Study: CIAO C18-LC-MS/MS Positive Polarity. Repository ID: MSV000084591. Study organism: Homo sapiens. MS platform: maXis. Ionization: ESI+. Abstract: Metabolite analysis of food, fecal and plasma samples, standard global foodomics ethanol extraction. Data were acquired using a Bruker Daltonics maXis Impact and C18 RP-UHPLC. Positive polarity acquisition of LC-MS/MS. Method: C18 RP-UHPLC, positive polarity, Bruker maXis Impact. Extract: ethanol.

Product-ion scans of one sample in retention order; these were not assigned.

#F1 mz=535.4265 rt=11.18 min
peaks = {107.087: 3, 109.100: 2, 121.102: 4, 157.100: 3, 236.238: 6, 252.267: 11, 264.267: 100, 265.269: 11, 282.278: 18, 520.507: 4}

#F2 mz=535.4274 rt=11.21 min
peaks = {208.207: 2, 236.236: 5, 252.267: 10, 256.262: 2, 264.268: 100, 265.272: 11, 282.278: 17, 283.280: 2, 520.508: 3}

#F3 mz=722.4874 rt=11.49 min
peaks = {439.202: 18, 495.264: 82, 496.268: 30, 551.326: 100, 552.330: 38, 607.388: 90, 608.391: 39, 663.451: 60, 664.454: 30, 685.432: 13}

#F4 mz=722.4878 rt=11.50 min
peaks = {439.202: 16, 495.265: 88, 496.268: 29, 551.327: 100, 552.329: 39, 607.389: 89, 608.392: 40, 663.450: 62, 664.453: 29, 685.434: 14}

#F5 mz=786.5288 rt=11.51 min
peaks = {124.087: 100, 125.090: 9, 495.264: 34, 496.266: 8, 551.327: 36, 552.330: 15, 607.388: 43, 608.393: 19, 663.449: 31, 664.453: 19}

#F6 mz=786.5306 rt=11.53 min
peaks = {124.087: 100, 125.089: 8, 495.264: 36, 496.267: 11, 551.326: 46, 552.331: 18, 607.388: 49, 608.392: 22, 663.450: 44, 664.453: 19}

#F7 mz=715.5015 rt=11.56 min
peaks = {124.087: 7, 209.078: 5, 237.109: 4, 255.118: 4, 289.154: 10, 299.138: 4, 329.156: 7, 387.198: 4, 449.209: 15, 715.502: 100}

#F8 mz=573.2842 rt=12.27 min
peaks = {123.041: 64, 137.056: 52, 181.083: 44, 183.061: 41, 195.097: 36, 197.078: 55, 255.119: 52, 267.118: 27, 313.162: 59, 329.154: 100}

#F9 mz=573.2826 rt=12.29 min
peaks = {123.042: 100, 137.057: 50, 181.084: 48, 195.098: 41, 197.078: 83, 237.108: 61, 255.120: 79, 313.159: 52, 329.157: 85, 330.156: 34}

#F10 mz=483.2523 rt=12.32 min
peaks = {123.041: 100, 124.087: 37, 177.089: 42, 181.084: 63, 195.099: 49, 209.079: 54, 223.093: 44, 237.109: 66, 255.119: 46, 295.151: 39}

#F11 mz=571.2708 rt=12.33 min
peaks = {123.042: 79, 137.058: 39, 181.083: 65, 183.063: 35, 195.098: 36, 197.078: 38, 209.079: 37, 255.121: 51, 313.162: 54, 329.156: 100}

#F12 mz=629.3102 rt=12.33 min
peaks = {123.041: 67, 137.056: 53, 181.083: 39, 209.077: 41, 255.121: 55, 313.160: 57, 323.146: 36, 325.158: 44, 329.155: 100, 341.156: 36}
